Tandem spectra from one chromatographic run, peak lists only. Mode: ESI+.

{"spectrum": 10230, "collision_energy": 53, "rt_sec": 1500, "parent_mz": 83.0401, "peak_list": [[53.213,100],[74.815,96],[54.967,91],[57.095,91],[55.237,85],[52.843,84]]}

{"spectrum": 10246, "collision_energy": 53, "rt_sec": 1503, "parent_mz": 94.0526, "peak_list": [[52.019,100],[92.002,72],[51.960,58]]}

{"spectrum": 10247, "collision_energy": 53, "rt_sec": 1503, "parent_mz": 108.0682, "peak_list": [[69.332,100],[83.840,94],[66.953,80],[53.111,74]]}

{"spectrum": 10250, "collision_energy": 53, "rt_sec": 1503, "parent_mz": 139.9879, "peak_list": [[92.002,100],[103.060,86],[109.930,80],[81.029,79]]}

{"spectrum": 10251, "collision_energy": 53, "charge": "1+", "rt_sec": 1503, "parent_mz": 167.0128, "peak_list": [[92.002,100],[110.423,47],[53.831,43],[53.486,42]]}

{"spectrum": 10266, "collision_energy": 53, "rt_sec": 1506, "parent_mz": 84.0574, "peak_list": [[84.056,100],[66.509,50],[53.219,45]]}

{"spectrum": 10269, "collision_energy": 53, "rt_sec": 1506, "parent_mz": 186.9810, "peak_list": [[62.929,100],[92.001,70],[116.914,49],[67.005,49]]}

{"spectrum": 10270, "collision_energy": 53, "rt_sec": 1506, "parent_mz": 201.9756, "peak_list": [[92.005,100],[77.843,60],[184.257,60],[53.271,52],[56.719,51]]}

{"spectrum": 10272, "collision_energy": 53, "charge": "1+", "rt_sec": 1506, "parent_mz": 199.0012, "peak_list": [[74.096,100],[92.004,76],[158.154,71],[190.916,63]]}

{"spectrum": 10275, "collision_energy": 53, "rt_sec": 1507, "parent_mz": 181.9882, "peak_list": [[141.114,100],[92.002,47],[139.988,41],[116.972,38],[57.935,31],[83.921,24],[167.062,23]]}

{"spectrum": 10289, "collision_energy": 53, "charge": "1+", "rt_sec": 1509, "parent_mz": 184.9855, "peak_list": [[120.965,100],[124.029,98],[143.136,89],[116.883,89],[148.175,83],[68.019,82],[105.125,82],[121.953,80],[157.982,78],[94.002,77]]}

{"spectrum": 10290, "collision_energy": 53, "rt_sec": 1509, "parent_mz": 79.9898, "peak_list": [[55.370,100],[52.019,97]]}

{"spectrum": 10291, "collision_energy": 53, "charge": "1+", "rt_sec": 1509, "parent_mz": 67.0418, "peak_list": [[60.144,100]]}

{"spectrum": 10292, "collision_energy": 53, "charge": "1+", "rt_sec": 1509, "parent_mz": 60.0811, "peak_list": [[60.081,100],[60.045,7]]}

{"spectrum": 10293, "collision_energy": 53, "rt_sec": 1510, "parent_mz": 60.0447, "peak_list": [[60.081,100],[60.045,7]]}

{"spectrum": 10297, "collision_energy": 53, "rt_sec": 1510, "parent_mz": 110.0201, "peak_list": [[69.045,100],[92.002,36],[76.912,29]]}

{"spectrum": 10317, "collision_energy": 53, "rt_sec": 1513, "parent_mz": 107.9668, "peak_list": [[68.857,100],[63.000,99]]}

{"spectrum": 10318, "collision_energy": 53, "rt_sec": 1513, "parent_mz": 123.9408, "peak_list": [[83.061,100],[50.209,91]]}

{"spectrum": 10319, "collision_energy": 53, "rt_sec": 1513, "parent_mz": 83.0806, "peak_list": [[83.061,100],[82.113,14]]}

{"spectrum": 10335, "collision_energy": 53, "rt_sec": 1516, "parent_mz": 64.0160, "peak_list": [[64.018,100],[51.018,39]]}

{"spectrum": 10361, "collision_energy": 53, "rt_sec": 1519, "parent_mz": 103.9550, "peak_list": [[60.081,100],[86.060,91],[58.065,80],[92.003,72],[62.060,68]]}

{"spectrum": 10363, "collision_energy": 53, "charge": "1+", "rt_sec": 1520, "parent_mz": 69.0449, "peak_list": [[69.045,100],[55.201,2]]}

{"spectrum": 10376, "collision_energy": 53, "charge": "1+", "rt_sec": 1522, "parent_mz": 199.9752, "peak_list": [[90.882,100],[60.087,94],[148.992,90],[98.880,88],[80.873,84],[57.070,84]]}

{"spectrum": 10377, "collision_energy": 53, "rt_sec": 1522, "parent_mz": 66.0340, "peak_list": [[66.034,100],[50.942,3]]}

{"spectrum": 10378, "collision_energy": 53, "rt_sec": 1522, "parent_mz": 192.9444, "peak_list": [[92.001,100],[106.082,81],[89.633,80],[57.257,69],[61.133,65],[57.202,58]]}

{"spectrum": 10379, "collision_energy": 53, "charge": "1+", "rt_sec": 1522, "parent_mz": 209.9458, "peak_list": [[92.004,100],[171.001,90],[104.343,82],[71.709,65],[53.595,60],[86.710,57]]}

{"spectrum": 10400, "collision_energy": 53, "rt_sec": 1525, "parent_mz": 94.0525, "peak_list": [[52.019,100],[58.222,85],[77.861,75],[53.468,74],[92.453,71],[86.716,67],[72.865,65],[50.564,62],[53.938,61]]}

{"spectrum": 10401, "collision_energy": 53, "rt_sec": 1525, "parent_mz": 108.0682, "peak_list": [[75.894,100]]}

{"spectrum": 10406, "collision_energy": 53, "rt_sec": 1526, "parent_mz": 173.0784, "peak_list": [[173.079,100],[118.910,32],[73.977,31],[104.907,29]]}

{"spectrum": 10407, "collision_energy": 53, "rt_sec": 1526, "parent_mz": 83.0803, "peak_list": [[55.897,100],[72.919,93],[80.963,88],[67.005,88],[70.023,88],[52.948,81],[61.976,75],[61.896,75],[50.039,73],[52.054,62]]}

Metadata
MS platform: Thermo Q Exactive Orbitrap
Run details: run type: blank
Project: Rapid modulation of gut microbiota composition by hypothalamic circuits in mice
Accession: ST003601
